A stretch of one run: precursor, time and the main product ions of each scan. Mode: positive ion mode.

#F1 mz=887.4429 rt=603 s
95.0735 <102> 117.0527 <62> 135.0981 <70> 149.1151 <94> 161.1126 <72> 184.0459 <284> 201.1321 <69> 203.1530 <112>
204.0537 <65> 205.1654 <66> 269.1880 <108> 282.9803 <150> 287.1942 <76> 339.2473 <90> 341.2578 <928> 342.2612 <108>
343.2025 <63> 361.2256 <75> 603.4537 <79> 604.4960 <66> 625.4426 <118> 626.4352 <87> 627.4455 <1000> 627.5551 <84>
628.4496 <474> 629.4603 <290> 630.4550 <102> 887.4302 <89>

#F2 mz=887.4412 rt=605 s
107.0752 <92> 131.0702 <87> 137.0811 <64> 145.0805 <108> 169.0781 <63> 171.0944 <69> 177.1378 <83> 184.0514 <130>
185.1098 <73> 203.1536 <194> 204.1493 <72> 245.1885 <79> 251.0948 <67> 269.1924 <147> 282.9795 <156> 339.2464 <112>
341.2592 <680> 342.2633 <266> 369.2957 <67> 395.2592 <108> 396.2670 <73> 625.4323 <100> 627.4516 <1000> 628.4548 <601>
629.4608 <317> 630.4761 <153> 637.2264 <76> 885.4390 <64>

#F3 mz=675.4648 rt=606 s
184.0523 <1000> 185.0539 <51> 393.0374 <62> 525.1188 <51> 581.1763 <167> 582.1826 <40> 637.2349 <103>

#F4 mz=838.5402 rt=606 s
146.9648 <41> 184.0527 <1000> 341.2558 <99> 385.2321 <48> 495.3423 <44> 575.4413 <56> 576.4395 <53> 577.4525 <169>
578.4732 <111> 651.4555 <65> 652.4606 <84> 653.4780 <107> 655.4889 <165> 656.4921 <58> 838.5398 <84>

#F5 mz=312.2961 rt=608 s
102.0836 <74> 116.0940 <101> 120.0697 <74> 121.0890 <64> 122.0379 <56> 125.0846 <51> 131.1132 <70> 143.9774 <69>
144.1253 <81> 148.0773 <68> 151.1343 <63> 158.1391 <92> 163.1329 <64> 164.1321 <63> 181.1442 <64> 184.9655 <69>
187.9156 <65> 189.1082 <74> 196.1898 <51> 229.2056 <55> 232.9855 <53> 243.2166 <59> 256.2414 <109> 269.1721 <55>
273.9542 <53> 305.7274 <80> 308.3639 <54> 312.2969 <1000>

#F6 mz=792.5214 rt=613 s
184.0635 <1000> 185.0655 <112> 186.0673 <72> 605.5173 <363> 606.5195 <229> 607.5218 <46> 789.5732 <48>

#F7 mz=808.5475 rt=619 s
146.9753 <241> 184.0656 <1000> 625.4885 <110> 626.4934 <43> 627.5050 <52> 749.4782 <90> 750.4794 <49> 751.4913 <49>
808.5503 <129>

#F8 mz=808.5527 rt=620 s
146.9764 <230> 184.0666 <1000> 603.5075 <46> 625.4883 <99> 627.5098 <47> 749.4786 <84> 750.4854 <46> 808.5521 <127>

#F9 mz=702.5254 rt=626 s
184.0671 <1000> 185.0698 <71> 313.2643 <113> 338.1786 <56> 339.2752 <153> 340.2764 <53>

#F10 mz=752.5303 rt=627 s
111.0611 <91> 111.0798 <99> 119.0823 <104> 129.0481 <115> 184.0668 <1000> 185.0708 <109> 186.0690 <221> 203.1701 <134>
241.1820 <128> 247.0902 <91> 261.2444 <89> 294.3023 <191> 295.3050 <87> 307.2888 <113> 313.2572 <112> 361.2635 <890>
362.2607 <324> 363.2751 <210> 389.2943 <142> 392.2775 <270> 393.2913 <91> 577.5040 <182> 611.5176 <150> 613.5322 <91>
697.4337 <104> 748.5725 <112> 749.5725 <92> 750.3781 <101>

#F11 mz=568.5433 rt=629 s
111.0943 <118> 118.1221 <134> 135.0739 <123> 170.9879 <94> 184.0680 <124> 194.1543 <91> 251.1870 <147> 252.2621 <230>
264.2588 <114> 270.2678 <401> 281.1190 <115> 282.2695 <751> 283.2685 <147> 285.2701 <171> 294.0350 <112> 300.2789 <1000>
301.2834 <221> 303.9193 <106> 307.0739 <95> 312.3112 <278> 337.9642 <109> 344.1716 <104> 357.0451 <94> 427.3090 <118>
478.3005 <104> 487.2781 <92> 509.2304 <92> 568.5472 <253>

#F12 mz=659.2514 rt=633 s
126.0451 <20> 138.0397 <60> 166.0159 <20> 173.9751 <25> 184.0525 <62> 185.0550 <36> 194.1324 <24> 204.0562 <31>
204.0762 <23> 218.9619 <19> 252.1026 <21> 255.1002 <20> 263.1307 <22> 264.2428 <36> 301.1335 <20> 321.1949 <32>
324.9648 <21> 344.8853 <25> 353.1530 <29> 354.1565 <20> 527.1884 <20> 583.2143 <24> 617.7314 <20> 621.1547 <20>
639.2938 <33> 639.3342 <25> 654.6765 <21> 659.2519 <1000>

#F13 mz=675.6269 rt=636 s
109.0935 <42> 111.1093 <45> 114.0844 <67> 128.0970 <44> 135.1069 <64> 142.1132 <42> 149.1209 <64> 156.1266 <48>
177.1538 <46> 212.1872 <41> 240.2146 <44> 303.2816 <132> 321.2916 <248> 322.2936 <63> 338.3175 <1000> 339.3202 <249>

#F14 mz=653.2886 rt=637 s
137.0468 <31> 165.0140 <49> 184.0583 <64> 187.0107 <31> 188.0041 <37> 227.0622 <65> 229.0841 <44> 279.0963 <31>
283.1185 <32> 296.9254 <31> 297.0988 <58> 311.1139 <31> 313.3016 <57> 338.1678 <35> 338.3160 <41> 353.1612 <132>
367.1748 <168> 391.0811 <34> 423.1541 <40> 492.1697 <34> 495.2524 <30> 581.2255 <50> 595.2357 <35> 597.2328 <112>
598.2418 <59> 637.2977 <193> 638.2855 <51> 653.2878 <1000>

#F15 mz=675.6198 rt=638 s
111.1072 <49> 128.0975 <41> 135.1062 <73> 149.1193 <71> 163.1336 <67> 177.1483 <42> 184.0568 <49> 184.1538 <46>
198.1690 <41> 212.1834 <44> 240.2138 <53> 303.2792 <167> 321.2873 <271> 322.2900 <73> 338.3134 <1000> 339.3164 <264>

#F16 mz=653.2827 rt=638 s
147.0105 <46> 184.0550 <129> 185.0626 <43> 227.0694 <56> 229.0745 <56> 297.1024 <51> 298.1291 <51> 310.1570 <51>
311.1181 <108> 317.1763 <56> 337.1669 <57> 353.1569 <181> 354.1663 <60> 367.1731 <130> 368.1798 <47> 385.1806 <58>
405.2464 <43> 447.1370 <62> 448.1302 <60> 457.1042 <49> 581.2278 <132> 582.2187 <91> 597.2256 <101> 598.2363 <59>
637.2838 <103> 638.2904 <97> 651.4010 <46> 653.2827 <1000>

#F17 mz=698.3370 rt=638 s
184.0561 <179> 339.2606 <46> 360.2926 <1000> 361.2966 <340> 362.3034 <71> 371.1571 <42> 417.1244 <63> 597.2314 <45>
623.2808 <49> 653.2841 <537> 654.2826 <180> 655.2875 <81>

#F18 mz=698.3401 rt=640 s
184.0579 <199> 315.1075 <67> 339.2597 <46> 360.2970 <1000> 361.2993 <326> 362.2995 <53> 371.1703 <47> 417.1241 <113>
597.2266 <40> 623.2726 <49> 653.2830 <407> 654.2863 <162> 655.2984 <83>

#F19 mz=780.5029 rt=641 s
146.9736 <62> 184.0639 <1000> 185.0697 <66> 222.0766 <118> 389.2838 <149> 550.3224 <46> 599.4777 <51>

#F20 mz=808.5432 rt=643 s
146.9753 <123> 184.0651 <1000> 625.4859 <66> 749.4753 <57> 808.5387 <62>

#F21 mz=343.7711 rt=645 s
86.0925 <76> 109.0996 <67> 124.9906 <184> 126.9926 <58> 140.1111 <70> 148.1038 <72> 153.9983 <60> 156.0822 <58>
160.1084 <67> 166.0555 <69> 169.0581 <63> 169.0995 <73> 184.0651 <1000> 185.0678 <65> 186.0628 <69> 195.1621 <61>
201.0370 <76> 203.0571 <60> 205.1472 <84> 233.0691 <61> 245.1884 <71> 250.2351 <91> 256.2566 <61> 264.2569 <565>
265.2586 <176> 278.1916 <71> 341.3572 <67> 342.1950 <71>

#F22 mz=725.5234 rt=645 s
146.9751 <233> 184.0651 <561> 185.0680 <86> 186.0659 <56> 280.2547 <66> 337.2612 <41> 339.2690 <69> 502.4770 <57>
542.4650 <1000> 543.4724 <270> 623.2971 <54> 666.4502 <660> 667.4517 <241> 668.4537 <112> 725.5178 <418>

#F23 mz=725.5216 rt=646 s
146.9747 <253> 184.0660 <559> 185.0657 <88> 264.2596 <48> 337.2570 <47> 339.2767 <92> 502.4797 <52> 520.4866 <49>
542.4628 <996> 543.4641 <578> 544.4756 <73> 666.4473 <1000> 666.5861 <50> 667.4529 <476> 668.4543 <101> 725.5204 <460>

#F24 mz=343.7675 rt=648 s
74.0671 <42> 91.0463 <42> 96.0865 <44> 98.9780 <58> 105.0304 <51> 105.0610 <45> 121.9634 <51> 124.9926 <285>
137.0024 <47> 161.1243 <63> 172.0675 <46> 173.0675 <62> 184.0626 <1000> 185.0639 <105> 186.0678 <61> 196.9662 <47>
212.1068 <54> 236.2214 <44> 240.2126 <44> 241.8698 <44> 247.0754 <46> 256.2469 <43> 257.1681 <48> 264.2538 <624>
264.3068 <51> 265.2518 <196> 266.2648 <46> 299.1846 <45>

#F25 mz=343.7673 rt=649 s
96.0791 <53> 98.9818 <190> 99.0001 <74> 105.0282 <50> 109.0982 <52> 121.1020 <64> 124.9931 <353> 137.1162 <55>
152.1519 <54> 159.1120 <67> 166.0546 <101> 166.1431 <49> 180.8511 <50> 184.0625 <1000> 185.0663 <115> 188.0749 <54>
198.2164 <53> 201.0852 <49> 213.0860 <47> 217.1851 <59> 233.2093 <60> 236.2287 <68> 250.9581 <48> 257.2474 <52>
263.0501 <50> 264.2522 <524> 265.2533 <80> 278.2675 <50>

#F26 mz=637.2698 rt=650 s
104.1033 <31> 105.1057 <29> 120.0828 <28> 133.0941 <42> 141.0639 <29> 147.1043 <40> 148.1214 <28> 154.9971 <34>
177.1177 <30> 181.0758 <32> 184.0631 <102> 215.1307 <34> 243.1612 <37> 262.2482 <29> 264.2559 <31> 271.1928 <37>
287.1228 <36> 295.0884 <29> 301.1157 <47> 351.1393 <39> 353.1733 <47> 449.1224 <256> 450.1326 <39> 463.2081 <30>
522.2359 <34> 581.2077 <121> 582.2122 <42> 637.2685 <1000>

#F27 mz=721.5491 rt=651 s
124.9911 <47> 146.9755 <47> 184.0629 <1000> 185.0663 <76> 542.4592 <142> 666.4435 <149>

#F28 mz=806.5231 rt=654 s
146.9761 <185> 184.0652 <1000> 185.0678 <53> 283.9868 <53> 603.5096 <79> 625.4896 <84> 627.5078 <46> 661.4352 <45>
749.4734 <104> 751.4913 <46>

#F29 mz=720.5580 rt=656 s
124.9942 <68> 184.0657 <1000> 185.0691 <61> 264.2589 <53> 282.2664 <113> 300.2764 <99> 318.2859 <48> 538.4968 <124>
539.4977 <44> 556.5051 <85> 666.4574 <41> 720.5626 <52>

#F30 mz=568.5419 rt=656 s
131.8403 <146> 184.0651 <298> 190.0569 <148> 200.0274 <150> 213.0345 <139> 219.0558 <135> 223.1909 <132> 227.2657 <183>
229.1604 <139> 231.0751 <143> 253.2590 <183> 255.1075 <135> 264.2536 <190> 265.2365 <155> 271.2747 <141> 282.2676 <865>
283.2725 <382> 291.1675 <159> 300.2767 <1000> 301.2775 <223> 305.7226 <179> 312.3147 <185> 375.1993 <146> 380.7369 <141>
382.0839 <132> 415.7785 <132> 457.1820 <137> 568.5459 <395>

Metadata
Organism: Homo sapiens
Instrument: maXis
Material: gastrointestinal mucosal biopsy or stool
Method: organic extract, maXis
Title: Human dataset
